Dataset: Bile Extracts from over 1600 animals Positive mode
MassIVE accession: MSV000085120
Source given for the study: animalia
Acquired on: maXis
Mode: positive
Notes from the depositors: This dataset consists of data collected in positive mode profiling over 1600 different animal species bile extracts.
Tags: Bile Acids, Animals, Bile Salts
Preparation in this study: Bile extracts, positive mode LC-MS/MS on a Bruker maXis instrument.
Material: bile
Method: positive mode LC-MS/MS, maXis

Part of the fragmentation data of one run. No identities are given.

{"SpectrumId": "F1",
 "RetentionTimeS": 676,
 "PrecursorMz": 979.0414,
 "data": [[808.583, 1000], [809.586, 537], [749.510, 160], [625.515, 113], [782.537, 99], [810.514, 96], [810.608, 86], [809.481, 83], [876.583, 74], [876.526, 69], [834.604, 59], [877.593, 51], [850.585, 48], [783.568, 47], [877.529, 46], [878.568, 45]]}

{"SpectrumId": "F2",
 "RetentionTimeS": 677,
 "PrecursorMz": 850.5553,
 "data": [[782.568, 1000], [146.982, 994], [783.577, 579], [723.495, 565], [599.495, 442], [577.514, 279], [600.505, 267], [724.496, 249], [578.524, 210], [784.561, 171], [780.546, 80], [808.599, 75], [785.563, 73], [526.326, 63], [725.487, 63], [723.382, 61], [783.412, 50], [663.509, 48]]}

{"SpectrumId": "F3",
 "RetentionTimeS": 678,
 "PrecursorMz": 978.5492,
 "data": [[808.581, 1000], [809.586, 479], [876.566, 260], [810.597, 216], [808.476, 201], [749.507, 186], [782.561, 122], [750.508, 121], [877.546, 97], [770.547, 96], [749.460, 93], [834.611, 90], [146.978, 84], [625.503, 81], [237.079, 75], [808.414, 63], [627.487, 54], [723.473, 52]]}

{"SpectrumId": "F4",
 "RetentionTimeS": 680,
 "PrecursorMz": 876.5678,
 "data": [[808.583, 1000], [146.983, 607], [749.505, 477], [625.516, 476], [809.586, 433], [750.514, 232], [626.517, 225], [603.532, 159], [810.593, 117], [604.534, 80], [751.518, 59], [465.240, 51], [164.995, 47], [627.522, 44]]}

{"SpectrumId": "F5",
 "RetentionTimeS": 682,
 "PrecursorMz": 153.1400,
 "data": [[153.141, 1000], [96.085, 108], [111.094, 102], [125.111, 91], [137.107, 64], [123.093, 53], [116.058, 52], [98.085, 48]]}

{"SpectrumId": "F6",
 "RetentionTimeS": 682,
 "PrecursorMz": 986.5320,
 "data": [[782.574, 1000], [783.574, 370], [146.984, 237], [808.585, 231], [577.516, 230], [723.481, 191], [784.579, 140], [599.514, 140], [724.501, 99], [603.547, 91], [809.580, 90], [600.491, 88], [834.590, 74], [783.522, 72], [625.522, 71], [723.364, 60], [808.372, 60], [808.507, 58]]}

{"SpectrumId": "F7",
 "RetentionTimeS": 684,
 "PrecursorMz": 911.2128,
 "data": [[911.215, 1000], [808.587, 229], [146.983, 133], [239.096, 130], [749.509, 116], [809.580, 100], [355.065, 99], [625.512, 73], [429.091, 68], [356.064, 64], [357.070, 62], [359.029, 59], [299.060, 58], [225.041, 56], [360.032, 55], [167.055, 55], [431.080, 53], [810.586, 47]]}

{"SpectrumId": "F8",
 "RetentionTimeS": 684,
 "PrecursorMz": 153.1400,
 "data": [[153.141, 1000], [125.110, 114], [96.073, 91], [111.094, 87], [137.114, 43]]}

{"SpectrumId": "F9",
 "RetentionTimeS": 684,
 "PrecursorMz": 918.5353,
 "data": [[782.558, 1000], [146.983, 780], [783.575, 681], [723.486, 623], [915.210, 575], [599.492, 519], [916.214, 417], [914.190, 225], [724.504, 208], [749.511, 186], [808.571, 150], [600.504, 130], [577.515, 129], [784.573, 127], [834.586, 124], [914.099, 107], [809.559, 95], [578.535, 92]]}

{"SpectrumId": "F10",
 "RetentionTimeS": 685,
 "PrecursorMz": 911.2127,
 "data": [[911.212, 1000], [808.580, 198], [239.092, 123], [359.027, 117], [355.066, 89], [749.502, 88], [146.983, 78], [809.585, 72], [299.060, 72], [356.063, 70], [429.084, 70], [625.506, 66], [225.046, 57], [357.058, 54], [431.081, 50], [167.057, 47], [360.028, 45], [361.030, 44]]}

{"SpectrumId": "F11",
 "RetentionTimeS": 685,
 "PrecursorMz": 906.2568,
 "data": [[355.067, 1000], [239.094, 875], [429.085, 804], [359.028, 684], [299.059, 635], [356.067, 387], [146.984, 361], [167.057, 340], [225.044, 338], [834.592, 273], [430.086, 268], [357.064, 232], [835.589, 223], [415.037, 215], [360.029, 211], [651.530, 202], [361.016, 182], [240.093, 178]]}

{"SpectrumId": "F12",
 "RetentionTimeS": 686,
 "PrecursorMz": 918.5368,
 "data": [[915.216, 1000], [782.563, 976], [146.981, 947], [914.209, 885], [916.208, 740], [599.495, 548], [783.563, 533], [723.479, 398], [808.575, 302], [600.510, 231], [724.482, 231], [783.498, 223], [577.502, 180], [784.554, 167], [916.099, 131], [749.503, 109], [915.084, 103], [809.570, 102]]}

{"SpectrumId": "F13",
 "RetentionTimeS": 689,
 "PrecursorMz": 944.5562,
 "data": [[808.580, 1000], [146.983, 492], [809.581, 483], [749.506, 395], [625.515, 344], [750.505, 246], [626.519, 146], [810.584, 143], [603.529, 93], [751.513, 65], [355.062, 64], [429.094, 61], [604.524, 51], [625.428, 51], [239.093, 42], [811.584, 40], [167.058, 33], [359.030, 33]]}

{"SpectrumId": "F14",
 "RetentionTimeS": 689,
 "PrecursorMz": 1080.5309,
 "data": [[808.580, 1000], [809.583, 631], [749.508, 271], [810.587, 168], [625.514, 154], [626.517, 139], [146.984, 137], [750.488, 130], [876.568, 119], [751.509, 67], [806.545, 48], [811.597, 43], [808.318, 36], [603.521, 35], [877.541, 33], [809.443, 32], [782.556, 31]]}

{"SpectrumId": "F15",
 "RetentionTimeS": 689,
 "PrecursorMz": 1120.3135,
 "data": [[1120.313, 1000], [808.583, 256], [782.552, 215], [299.058, 186], [355.066, 173], [356.069, 130], [783.570, 130], [357.065, 127], [809.568, 119], [372.100, 114], [723.508, 107], [374.054, 96], [749.519, 92], [371.111, 80], [223.062, 79], [360.033, 72], [625.476, 70], [359.022, 68]]}

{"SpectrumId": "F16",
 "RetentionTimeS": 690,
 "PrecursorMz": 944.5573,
 "data": [[808.582, 1000], [809.587, 417], [749.507, 408], [146.982, 370], [625.515, 337], [750.520, 204], [626.521, 170], [810.588, 112], [603.535, 91], [239.095, 87], [355.070, 65], [604.532, 58], [751.513, 48], [359.022, 43], [811.569, 36], [627.521, 34], [429.087, 33], [299.065, 31]]}

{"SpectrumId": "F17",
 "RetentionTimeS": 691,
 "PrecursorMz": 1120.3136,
 "data": [[1120.314, 1000], [782.566, 216], [355.062, 137], [808.592, 124], [782.479, 105], [431.087, 100], [359.019, 90], [300.068, 87], [356.072, 84], [808.527, 81], [373.083, 79], [783.579, 78], [809.572, 77], [809.531, 76], [357.077, 74], [226.951, 72], [429.085, 69], [430.055, 67]]}

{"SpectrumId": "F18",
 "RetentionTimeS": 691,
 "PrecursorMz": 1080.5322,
 "data": [[808.588, 1000], [809.585, 451], [749.499, 164], [146.982, 148], [810.587, 134], [625.511, 96], [808.455, 95], [750.516, 86], [810.521, 54], [876.578, 54], [808.358, 49], [626.537, 48], [749.370, 47], [626.515, 46], [944.570, 42], [877.564, 37], [811.598, 32], [603.534, 32]]}

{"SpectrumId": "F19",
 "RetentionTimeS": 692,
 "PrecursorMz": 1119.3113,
 "data": [[1119.322, 1000], [355.071, 411], [782.566, 255], [356.073, 194], [239.098, 193], [371.094, 193], [808.577, 188], [429.087, 174], [299.058, 166], [372.102, 151], [359.028, 149], [360.038, 148], [357.056, 145], [809.572, 137], [783.589, 134], [445.123, 130], [167.061, 116], [146.985, 112]]}

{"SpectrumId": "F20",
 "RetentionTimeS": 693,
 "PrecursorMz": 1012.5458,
 "data": [[808.580, 1000], [809.581, 498], [749.510, 333], [146.983, 238], [625.511, 144], [626.513, 137], [750.508, 136], [810.585, 127], [808.414, 69], [603.541, 59], [811.586, 55], [876.580, 51], [751.513, 46], [604.523, 36], [625.443, 34], [809.388, 32]]}

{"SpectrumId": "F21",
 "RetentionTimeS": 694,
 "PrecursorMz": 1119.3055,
 "data": [[1119.316, 1000], [355.067, 269], [356.066, 233], [808.583, 205], [359.026, 183], [782.569, 167], [299.058, 161], [357.074, 134], [809.574, 103], [167.056, 96], [430.085, 96], [297.078, 83], [431.072, 82], [373.107, 79], [371.091, 78], [225.049, 78], [146.985, 76], [223.067, 74]]}

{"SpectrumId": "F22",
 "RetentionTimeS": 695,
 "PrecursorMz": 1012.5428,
 "data": [[808.578, 1000], [809.581, 496], [749.502, 332], [625.514, 214], [146.983, 174], [750.515, 118], [810.595, 110], [810.545, 85], [626.530, 64], [625.465, 55], [751.516, 52], [876.581, 48], [809.466, 43], [603.532, 38], [811.588, 38], [809.384, 34]]}

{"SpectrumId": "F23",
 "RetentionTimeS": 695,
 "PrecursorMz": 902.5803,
 "data": [[834.594, 1000], [355.072, 725], [775.526, 712], [146.982, 646], [835.594, 642], [651.530, 561], [239.092, 397], [429.084, 383], [359.029, 369], [299.059, 355], [167.056, 344], [776.529, 313], [775.463, 304], [773.503, 287], [652.534, 280], [836.585, 240], [832.562, 224], [629.569, 164]]}

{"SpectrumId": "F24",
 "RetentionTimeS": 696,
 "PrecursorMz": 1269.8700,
 "data": [[808.580, 1000], [809.592, 571], [876.566, 184], [782.572, 170], [749.514, 134], [810.573, 132], [808.427, 131], [877.578, 113], [146.980, 108], [834.591, 102], [835.602, 96], [832.568, 93], [877.546, 84], [750.511, 79], [810.496, 76], [878.508, 76], [850.573, 73], [809.464, 69]]}

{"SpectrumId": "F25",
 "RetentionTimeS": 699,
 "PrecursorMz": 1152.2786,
 "data": [[1152.281, 1000], [808.576, 607], [809.584, 348], [749.517, 114], [876.588, 105], [371.088, 102], [810.587, 96], [447.113, 89], [184.077, 87], [782.555, 85], [750.515, 83], [431.073, 79], [783.526, 78], [878.585, 78], [810.533, 73], [355.072, 70], [749.464, 65], [811.629, 62]]}

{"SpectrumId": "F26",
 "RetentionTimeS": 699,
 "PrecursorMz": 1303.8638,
 "data": [[808.580, 1000], [809.574, 435], [877.585, 218], [876.563, 203], [810.588, 201], [782.564, 197], [808.448, 185], [876.529, 163], [783.556, 151], [834.590, 131], [810.523, 92], [1167.298, 88], [894.571, 72], [835.570, 69], [1166.271, 67], [834.528, 63], [749.501, 62], [794.544, 58]]}

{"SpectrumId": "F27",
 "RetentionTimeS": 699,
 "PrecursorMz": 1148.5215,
 "data": [[808.577, 1000], [809.583, 615], [355.070, 321], [371.099, 282], [749.499, 173], [876.562, 170], [808.460, 153], [810.575, 151], [372.102, 148], [877.575, 126], [356.077, 113], [359.020, 108], [299.060, 101], [447.108, 101], [750.515, 97], [429.099, 96], [878.595, 89], [373.072, 88]]}

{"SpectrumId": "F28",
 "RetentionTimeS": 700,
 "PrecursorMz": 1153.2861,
 "data": [[1153.283, 1000], [1151.283, 790], [808.579, 288], [809.600, 240], [810.575, 129], [809.528, 111], [356.070, 63], [877.548, 56], [749.513, 56], [361.025, 48], [625.512, 48], [299.058, 41], [355.075, 40], [357.056, 40], [146.984, 39], [300.062, 38], [782.524, 37], [184.074, 36]]}

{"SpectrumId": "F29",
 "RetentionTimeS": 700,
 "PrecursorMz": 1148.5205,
 "data": [[808.580, 1000], [809.584, 512], [355.066, 261], [371.103, 212], [749.522, 186], [429.087, 174], [810.587, 157], [808.490, 132], [359.035, 122], [285.010, 120], [299.057, 120], [356.074, 116], [373.078, 113], [876.566, 108], [372.100, 99], [446.105, 72], [299.018, 67], [357.076, 62]]}

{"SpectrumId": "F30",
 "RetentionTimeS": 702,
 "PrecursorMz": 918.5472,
 "data": [[782.564, 1000], [146.985, 867], [783.556, 399], [599.509, 397], [723.472, 369], [915.217, 278], [914.208, 210], [600.501, 157], [782.476, 146], [809.594, 138], [577.518, 137], [916.224, 126], [724.489, 123], [808.582, 114], [847.685, 114], [164.993, 113], [834.603, 111], [916.179, 108]]}

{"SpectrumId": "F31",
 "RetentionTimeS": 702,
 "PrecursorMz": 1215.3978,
 "data": [[808.588, 1000], [809.598, 417], [834.597, 215], [782.566, 159], [810.595, 140], [876.557, 107], [809.518, 91], [750.515, 85], [783.542, 82], [783.582, 73], [832.617, 64], [796.578, 62], [835.603, 61], [749.496, 54], [836.621, 54], [445.136, 52], [811.607, 48], [808.375, 46]]}

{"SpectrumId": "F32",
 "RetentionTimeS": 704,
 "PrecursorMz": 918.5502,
 "data": [[782.576, 1000], [723.495, 583], [146.985, 532], [783.575, 439], [599.508, 265], [600.503, 191], [915.236, 159], [915.178, 147], [724.506, 144], [577.519, 137], [914.207, 121], [916.225, 104], [784.573, 98], [577.484, 91], [625.532, 87], [782.455, 87], [781.540, 86], [808.586, 86]]}

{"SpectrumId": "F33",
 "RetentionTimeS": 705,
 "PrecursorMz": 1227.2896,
 "data": [[808.586, 1000], [809.590, 366], [1225.309, 292], [834.610, 278], [749.509, 265], [782.578, 265], [783.580, 247], [146.982, 147], [835.622, 146], [625.510, 133], [784.578, 125], [809.527, 120], [835.600, 114], [783.526, 107], [749.467, 104], [604.524, 100], [1225.163, 94], [797.583, 93]]}

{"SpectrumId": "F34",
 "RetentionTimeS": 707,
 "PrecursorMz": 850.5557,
 "data": [[782.569, 1000], [146.983, 640], [599.498, 553], [723.495, 475], [783.562, 421], [724.499, 227], [577.521, 183], [784.580, 132], [600.494, 131], [601.518, 89], [246.013, 55], [780.538, 53], [189.164, 51], [848.669, 51], [725.481, 50], [783.420, 49], [663.533, 49], [578.488, 48]]}

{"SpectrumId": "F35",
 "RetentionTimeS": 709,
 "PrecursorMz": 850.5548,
 "data": [[782.564, 1000], [146.983, 741], [723.494, 448], [783.569, 442], [599.504, 442], [724.496, 189], [784.579, 182], [577.516, 153], [600.511, 126], [146.950, 82], [164.987, 78], [601.505, 76], [847.673, 69], [725.501, 68], [721.482, 62], [723.387, 58], [780.511, 57], [184.080, 54]]}

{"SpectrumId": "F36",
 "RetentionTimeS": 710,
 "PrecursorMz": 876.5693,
 "data": [[808.580, 1000], [146.983, 668], [625.514, 500], [809.585, 485], [749.508, 449], [626.518, 198], [603.534, 183], [750.512, 181], [810.589, 117], [604.533, 91], [751.517, 52], [164.994, 49], [627.525, 45], [808.417, 44]]}

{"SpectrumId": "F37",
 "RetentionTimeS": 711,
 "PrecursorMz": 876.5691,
 "data": [[808.582, 1000], [146.983, 602], [625.516, 548], [749.508, 538], [809.583, 410], [750.513, 224], [603.531, 184], [626.515, 177], [810.590, 117], [604.534, 102], [627.519, 72], [751.517, 53], [164.995, 49], [808.392, 34]]}

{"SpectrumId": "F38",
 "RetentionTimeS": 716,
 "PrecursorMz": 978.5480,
 "data": [[808.584, 1000], [809.583, 310], [749.498, 173], [876.590, 112], [782.561, 103], [750.492, 100], [834.586, 90], [808.351, 84], [810.529, 71], [566.881, 71], [430.889, 67], [808.417, 56], [945.577, 56], [878.557, 55], [877.552, 55], [876.518, 54], [775.522, 53], [810.622, 51]]}

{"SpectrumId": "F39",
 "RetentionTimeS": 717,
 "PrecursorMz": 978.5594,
 "data": [[808.579, 1000], [809.599, 506], [809.553, 345], [810.584, 182], [749.511, 140], [782.582, 102], [876.575, 97], [809.466, 86], [877.549, 81], [146.981, 74], [184.070, 67], [796.565, 63], [876.536, 60], [625.503, 59], [808.419, 58], [750.503, 56], [876.439, 56], [338.167, 54]]}

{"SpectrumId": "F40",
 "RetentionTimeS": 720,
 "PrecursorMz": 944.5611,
 "data": [[808.581, 1000], [146.983, 525], [749.506, 489], [809.581, 413], [625.515, 370], [750.517, 222], [626.517, 156], [603.536, 133], [810.591, 130], [164.994, 95], [604.539, 65], [808.397, 51], [751.517, 47], [627.518, 44], [873.704, 32], [876.582, 31]]}

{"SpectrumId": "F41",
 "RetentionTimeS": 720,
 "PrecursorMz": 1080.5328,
 "data": [[808.586, 1000], [809.582, 429], [749.501, 238], [625.524, 156], [810.583, 140], [750.518, 138], [146.982, 136], [808.466, 78], [603.520, 66], [876.569, 66], [626.514, 61], [808.382, 56], [877.576, 49], [749.337, 44], [625.458, 42], [226.958, 41], [811.570, 36], [751.487, 35]]}

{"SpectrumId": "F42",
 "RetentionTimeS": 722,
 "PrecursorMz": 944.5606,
 "data": [[808.584, 1000], [809.584, 466], [146.983, 389], [749.514, 327], [625.516, 315], [750.510, 164], [810.590, 163], [626.505, 159], [603.538, 90], [750.425, 57], [627.525, 44], [164.996, 43], [876.565, 38], [751.513, 36], [808.411, 35], [603.436, 33], [873.709, 31]]}

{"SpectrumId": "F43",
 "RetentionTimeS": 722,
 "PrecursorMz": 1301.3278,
 "data": [[1301.326, 1000], [1299.323, 666], [808.583, 304], [809.583, 106], [355.068, 59], [356.073, 59], [373.098, 56], [357.065, 51], [371.094, 44], [876.561, 42], [834.597, 36], [359.028, 36], [360.034, 35], [782.554, 35], [429.078, 33], [447.119, 33], [810.587, 30], [430.079, 28]]}

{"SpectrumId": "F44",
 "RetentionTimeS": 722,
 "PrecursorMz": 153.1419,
 "data": [[153.140, 1000], [96.085, 92], [125.110, 54], [97.078, 52], [111.095, 43], [98.089, 41], [138.112, 34], [124.091, 31]]}

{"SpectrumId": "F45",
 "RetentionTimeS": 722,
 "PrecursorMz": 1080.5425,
 "data": [[808.586, 1000], [809.585, 571], [146.982, 279], [749.516, 264], [750.512, 182], [810.591, 145], [876.572, 73], [808.436, 72], [809.438, 67], [811.584, 61], [625.471, 60], [751.505, 53], [810.530, 51], [782.558, 47], [603.526, 47], [808.393, 46], [158.937, 38], [809.390, 37]]}

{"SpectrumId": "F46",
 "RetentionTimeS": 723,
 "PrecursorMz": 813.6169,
 "data": [[184.074, 1000], [146.984, 234], [626.522, 101], [809.580, 74], [627.523, 62], [185.078, 57], [604.535, 53], [750.511, 53], [751.511, 48], [810.587, 44], [605.539, 39]]}

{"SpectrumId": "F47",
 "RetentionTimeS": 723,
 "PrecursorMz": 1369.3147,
 "data": [[541.122, 1000], [542.121, 530], [359.052, 344], [808.588, 327], [467.103, 304], [543.107, 301], [803.169, 284], [615.141, 280], [1301.331, 277], [1300.331, 264], [804.178, 247], [1302.322, 229], [1299.332, 194], [617.145, 190], [616.138, 189], [360.054, 164], [809.570, 154], [805.169, 150]]}

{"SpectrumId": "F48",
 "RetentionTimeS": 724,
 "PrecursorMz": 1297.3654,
 "data": [[371.101, 1000], [355.068, 755], [429.084, 571], [299.060, 453], [356.068, 405], [372.100, 373], [445.116, 358], [430.084, 343], [359.027, 339], [373.090, 285], [808.574, 234], [446.124, 213], [357.070, 212], [239.094, 194], [223.063, 187], [297.083, 173], [431.081, 167], [447.108, 144]]}

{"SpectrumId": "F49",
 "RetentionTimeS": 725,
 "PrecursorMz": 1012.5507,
 "data": [[808.583, 1000], [809.592, 525], [749.513, 356], [146.982, 278], [750.518, 216], [625.516, 195], [810.581, 137], [809.498, 90], [876.586, 76], [809.424, 59], [626.522, 56], [782.567, 47], [876.523, 46], [626.495, 43], [603.492, 41], [810.501, 34], [808.344, 32], [626.434, 30]]}

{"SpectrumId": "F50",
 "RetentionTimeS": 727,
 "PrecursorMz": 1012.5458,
 "data": [[808.577, 1000], [809.584, 691], [749.512, 269], [146.983, 266], [625.515, 244], [750.518, 206], [810.594, 157], [810.566, 141], [626.515, 116], [625.447, 105], [603.539, 91], [627.522, 70], [876.575, 67], [809.406, 60], [808.410, 58], [164.992, 54], [810.515, 49], [752.521, 44]]}

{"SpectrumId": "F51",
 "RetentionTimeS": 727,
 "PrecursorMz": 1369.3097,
 "data": [[541.119, 1000], [542.117, 506], [615.138, 278], [467.097, 247], [359.056, 235], [543.105, 193], [1300.318, 193], [1301.330, 184], [808.584, 165], [809.581, 152], [803.154, 149], [804.174, 144], [1302.323, 134], [468.100, 130], [616.125, 126], [544.113, 119], [433.077, 113], [1300.267, 112]]}

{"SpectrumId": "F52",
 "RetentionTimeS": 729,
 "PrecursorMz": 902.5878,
 "data": [[834.600, 1000], [651.530, 697], [835.601, 523], [146.984, 474], [775.501, 309], [184.078, 307], [652.527, 271], [835.531, 167], [629.554, 154], [836.599, 144], [491.252, 135], [630.565, 134], [832.581, 131], [776.551, 119], [774.501, 118], [749.512, 98], [776.493, 93], [833.581, 92]]}

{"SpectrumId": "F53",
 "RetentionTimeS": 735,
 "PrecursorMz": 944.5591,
 "data": [[808.584, 1000], [809.589, 460], [146.984, 413], [749.510, 412], [625.518, 307], [750.512, 207], [226.952, 204], [626.515, 167], [810.590, 127], [603.535, 110], [336.926, 83], [472.904, 73], [808.441, 71], [404.912, 63], [430.913, 56], [200.958, 56], [362.927, 48], [751.507, 47]]}

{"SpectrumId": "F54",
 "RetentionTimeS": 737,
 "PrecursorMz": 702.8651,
 "data": [[226.952, 1000], [184.075, 429], [158.967, 165], [362.926, 106], [294.935, 53], [430.911, 40], [227.956, 30]]}

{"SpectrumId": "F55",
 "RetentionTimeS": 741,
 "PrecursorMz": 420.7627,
 "data": [[335.165, 1000], [163.018, 407], [184.074, 304], [333.147, 254], [336.168, 197], [353.175, 161], [337.173, 140], [334.170, 115], [185.008, 113], [351.165, 112], [125.002, 109], [189.007, 105], [239.056, 103], [352.175, 88], [355.188, 85], [255.070, 84], [181.034, 82], [354.192, 74]]}

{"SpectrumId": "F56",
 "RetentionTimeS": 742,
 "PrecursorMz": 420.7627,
 "data": [[335.167, 1000], [163.016, 375], [184.073, 322], [333.153, 245], [125.001, 241], [336.169, 221], [353.175, 158], [334.166, 156], [337.166, 154], [351.160, 138], [355.190, 125], [189.005, 120], [174.992, 113], [352.176, 104], [376.194, 101], [181.029, 94], [225.039, 90], [167.038, 84]]}

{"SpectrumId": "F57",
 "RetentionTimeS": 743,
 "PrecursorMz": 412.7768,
 "data": [[337.206, 1000], [338.206, 234], [319.194, 189], [355.215, 164], [359.250, 104], [163.016, 102], [339.211, 95], [184.075, 61], [360.212, 59], [320.193, 55], [181.028, 53], [124.999, 44], [337.109, 43], [356.218, 42], [357.225, 38]]}

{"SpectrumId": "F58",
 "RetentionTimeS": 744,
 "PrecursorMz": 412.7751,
 "data": [[337.204, 1000], [338.209, 210], [355.214, 161], [319.191, 148], [163.019, 130], [184.074, 76], [181.026, 60], [339.209, 59], [359.243, 58], [125.002, 47], [341.227, 46], [216.982, 36], [320.201, 32], [360.218, 32], [341.171, 31], [357.230, 31]]}

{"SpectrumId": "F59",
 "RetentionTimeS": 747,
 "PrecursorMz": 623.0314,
 "data": [[623.030, 1000], [540.008, 961], [477.989, 490], [558.019, 394], [393.969, 339], [475.997, 294], [413.975, 211], [455.989, 208], [415.973, 158], [331.951, 134], [541.014, 119], [457.982, 110], [478.990, 83], [289.948, 70], [329.955, 69], [311.952, 67], [351.958, 67], [559.017, 64]]}

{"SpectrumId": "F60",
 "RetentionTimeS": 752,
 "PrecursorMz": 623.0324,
 "data": [[540.008, 1000], [623.030, 923], [477.989, 401], [558.016, 346], [475.995, 238], [393.970, 224], [455.980, 177], [415.975, 170], [331.955, 161], [413.978, 138], [541.008, 122], [351.958, 92], [290.925, 74], [289.942, 67], [291.935, 63], [457.987, 61], [269.939, 57], [349.968, 53]]}
